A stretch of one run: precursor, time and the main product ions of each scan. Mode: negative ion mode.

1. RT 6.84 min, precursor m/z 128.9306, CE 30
mass/charge	Relative intensity
67.9343	9704
84.0119	9999
92.8686	9160

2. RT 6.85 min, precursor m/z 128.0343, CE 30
mass/charge	Relative intensity
59.0335	124
66.9966	117
82.0286	207
128.0343	9999

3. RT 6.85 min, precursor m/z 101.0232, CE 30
mass/charge	Relative intensity
70.0412	7729
70.2934	7304
73.0280	7553
101.0230	9999

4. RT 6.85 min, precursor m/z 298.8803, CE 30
mass/charge	Relative intensity
128.9585	9999
130.9562	4436

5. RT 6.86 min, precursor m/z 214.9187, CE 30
mass/charge	Relative intensity
59.9041	352
128.9584	9999
130.9562	8520

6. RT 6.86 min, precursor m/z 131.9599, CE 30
mass/charge	Relative intensity
61.9355	8139
62.8963	9140
79.0189	7509
83.0342	9999
83.0602	7758
86.0380	8578
89.9919	7704
98.0698	8188
104.9330	8066
111.0519	9198

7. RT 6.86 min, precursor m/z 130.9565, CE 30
mass/charge	Relative intensity
56.3075	9784
56.5835	9999
72.3178	9423

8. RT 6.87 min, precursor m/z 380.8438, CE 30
mass/charge	Relative intensity
128.9585	9999

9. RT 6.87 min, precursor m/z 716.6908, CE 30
mass/charge	Relative intensity
128.9585	9999
212.9207	897
296.8825	2932
380.8441	545

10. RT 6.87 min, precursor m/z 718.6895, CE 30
mass/charge	Relative intensity
128.9585	9999
130.9562	1515
212.9203	753
296.8824	1749
298.8807	817

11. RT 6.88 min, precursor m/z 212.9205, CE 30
mass/charge	Relative intensity
128.9585	9999

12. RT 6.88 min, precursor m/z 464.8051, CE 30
mass/charge	Relative intensity
128.9585	9999

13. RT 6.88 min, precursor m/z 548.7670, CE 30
mass/charge	Relative intensity
128.9585	9999
212.9206	592
296.8825	669

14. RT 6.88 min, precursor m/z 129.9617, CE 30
mass/charge	Relative intensity
57.8523	8124
64.1307	8213
78.2920	9150
80.8730	8295
92.7083	7941
122.5835	9050
125.0821	9999

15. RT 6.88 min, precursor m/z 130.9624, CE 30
mass/charge	Relative intensity
85.0737	9140
106.0029	9999
122.1798	9076

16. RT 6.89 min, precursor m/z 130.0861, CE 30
mass/charge	Relative intensity
55.1140	254
55.9619	273
63.4463	258
71.7591	254
73.4990	279
80.2336	276
89.5398	259
94.7553	267
130.0863	9999

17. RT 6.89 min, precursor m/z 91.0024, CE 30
mass/charge	Relative intensity
56.4013	9228
61.7109	9618
69.4104	8783
85.5301	9999

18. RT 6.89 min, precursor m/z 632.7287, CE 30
mass/charge	Relative intensity
128.9585	9999
212.9204	624
296.8824	1398

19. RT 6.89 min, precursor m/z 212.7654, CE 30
mass/charge	Relative intensity
128.9585	9999

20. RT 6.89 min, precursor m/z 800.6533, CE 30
mass/charge	Relative intensity
128.9585	9999
212.9208	877
296.8825	3398
380.8436	1211

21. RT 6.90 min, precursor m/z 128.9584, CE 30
mass/charge	Relative intensity
55.1541	8710
58.7940	8651
63.6560	7553
72.7403	8334
80.2369	9999
100.9346	8857
112.3680	8168

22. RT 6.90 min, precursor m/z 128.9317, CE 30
mass/charge	Relative intensity
62.0333	9345
70.5544	9843
92.9677	9369
113.2713	9999

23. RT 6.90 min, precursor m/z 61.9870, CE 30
mass/charge	Relative intensity
61.9870	9999

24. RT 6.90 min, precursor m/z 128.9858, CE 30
mass/charge	Relative intensity
72.7354	9999
100.7643	8537

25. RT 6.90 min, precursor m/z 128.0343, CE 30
mass/charge	Relative intensity
58.7603	200
60.2309	189
70.3883	189
85.2474	181
128.0342	9999

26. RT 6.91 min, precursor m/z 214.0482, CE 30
mass/charge	Relative intensity
128.9587	637
129.9620	1540
130.0863	9999

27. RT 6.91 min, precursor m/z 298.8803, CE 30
mass/charge	Relative intensity
128.9585	9999
130.9563	4543

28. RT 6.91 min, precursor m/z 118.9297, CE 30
mass/charge	Relative intensity
72.3265	9438
108.7515	9999

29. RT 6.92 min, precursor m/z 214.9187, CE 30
mass/charge	Relative intensity
128.9585	9999
130.9563	9701
131.0900	356

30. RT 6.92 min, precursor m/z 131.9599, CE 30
mass/charge	Relative intensity
63.1857	9999

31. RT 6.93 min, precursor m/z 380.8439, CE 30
mass/charge	Relative intensity
128.9585	9999

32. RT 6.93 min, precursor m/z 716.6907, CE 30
mass/charge	Relative intensity
128.9585	9999
212.9207	759
296.8825	2372
380.8436	410

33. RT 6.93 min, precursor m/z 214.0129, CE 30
mass/charge	Relative intensity
66.9647	553
128.9585	2423
129.9619	5112
130.0863	9999
159.1636	463

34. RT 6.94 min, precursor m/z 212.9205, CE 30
mass/charge	Relative intensity
128.9585	9999

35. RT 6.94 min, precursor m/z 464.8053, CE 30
mass/charge	Relative intensity
128.9585	9999
212.9205	359

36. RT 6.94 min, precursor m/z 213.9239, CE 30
mass/charge	Relative intensity
51.0662	580
128.9587	4255
129.9622	6288
130.0864	9999
183.0104	705
201.1543	687

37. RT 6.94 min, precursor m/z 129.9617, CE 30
mass/charge	Relative intensity
52.5766	9999
53.3652	8951
97.7116	9760

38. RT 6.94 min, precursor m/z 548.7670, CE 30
mass/charge	Relative intensity
128.9585	9999
212.9206	551
296.8827	740

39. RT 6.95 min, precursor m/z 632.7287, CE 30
mass/charge	Relative intensity
128.9585	9999
212.9206	609
296.8826	1216

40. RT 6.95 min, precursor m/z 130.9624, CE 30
mass/charge	Relative intensity
55.2996	9721
74.8418	8700
75.3934	8017
83.1605	8808
84.7845	8969
101.6763	9999
104.9891	8642
106.7365	8246
115.6089	8656
122.6018	9433

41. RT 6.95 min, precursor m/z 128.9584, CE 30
mass/charge	Relative intensity
74.4925	9142
117.9570	9999

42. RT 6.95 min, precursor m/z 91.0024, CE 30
mass/charge	Relative intensity
52.9314	7944
58.0900	7734
60.9700	8007
60.9734	8027
62.0054	7157
62.9533	7411
65.9916	9999
78.8797	7909
85.0281	7294
85.8677	7250

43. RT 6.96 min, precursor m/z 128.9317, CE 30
mass/charge	Relative intensity
51.2419	8197
62.9428	9037
63.6800	8012
81.5675	9999
106.2860	8979

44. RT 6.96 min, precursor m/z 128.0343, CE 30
mass/charge	Relative intensity
53.2832	196
54.2188	228
55.7451	219
68.8071	218
128.0342	9999

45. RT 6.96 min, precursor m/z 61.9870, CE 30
mass/charge	Relative intensity
61.9870	9999

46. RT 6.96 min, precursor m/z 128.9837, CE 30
mass/charge	Relative intensity
53.6218	7172
80.0885	7363
85.1463	8583
96.2020	9999
118.5768	7157

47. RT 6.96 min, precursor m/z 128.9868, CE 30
mass/charge	Relative intensity
54.8391	9125
68.5323	8334
104.0653	9999

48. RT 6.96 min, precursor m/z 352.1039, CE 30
mass/charge	Relative intensity
128.0344	4050
146.0450	9999
149.0233	1374
164.0470	8349
179.0707	9301
205.0502	3593
223.0609	4956
262.1083	2041
334.0908	1816
352.1048	5722

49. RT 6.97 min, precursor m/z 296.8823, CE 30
mass/charge	Relative intensity
128.9585	9999

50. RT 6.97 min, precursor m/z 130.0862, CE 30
mass/charge	Relative intensity
73.3711	845
95.3615	1266
108.5570	942
130.0863	9999

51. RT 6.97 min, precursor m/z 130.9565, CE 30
mass/charge	Relative intensity
58.8623	9999
104.8735	9481

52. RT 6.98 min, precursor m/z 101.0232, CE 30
mass/charge	Relative intensity
59.0124	6810
73.0280	9999
88.0715	5940

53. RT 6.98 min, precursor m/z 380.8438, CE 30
mass/charge	Relative intensity
128.9585	9999

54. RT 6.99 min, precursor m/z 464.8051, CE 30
mass/charge	Relative intensity
128.9585	9999
212.9203	327
285.1241	424

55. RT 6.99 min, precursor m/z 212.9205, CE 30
mass/charge	Relative intensity
64.9690	776
128.9585	9999
149.1152	520

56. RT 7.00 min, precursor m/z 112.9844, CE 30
mass/charge	Relative intensity
57.9595	9950
57.9630	9999
68.2365	9120

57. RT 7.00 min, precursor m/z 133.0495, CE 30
mass/charge	Relative intensity
58.0565	2196
71.0124	4209
89.0229	2539
133.0498	9999

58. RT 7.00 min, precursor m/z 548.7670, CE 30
mass/charge	Relative intensity
128.9585	9999
212.9214	558
296.8831	579

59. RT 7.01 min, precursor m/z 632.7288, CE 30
mass/charge	Relative intensity
128.9585	9999
212.9200	485
296.8828	1516

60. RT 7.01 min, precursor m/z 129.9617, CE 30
mass/charge	Relative intensity
51.6185	8066
59.5792	8482
79.6457	9999
91.4473	9943
95.6389	9060

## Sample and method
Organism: Arabidopsis thaliana
MS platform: Thermo Q Exactive HF hybrid Orbitrap
Preparation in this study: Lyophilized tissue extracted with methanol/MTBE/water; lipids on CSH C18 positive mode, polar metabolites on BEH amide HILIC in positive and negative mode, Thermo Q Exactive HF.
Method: HILIC amide, negative mode
Material: plant tissue
Study: Arabidopsis Nit1 knockout metabolomics
Accession: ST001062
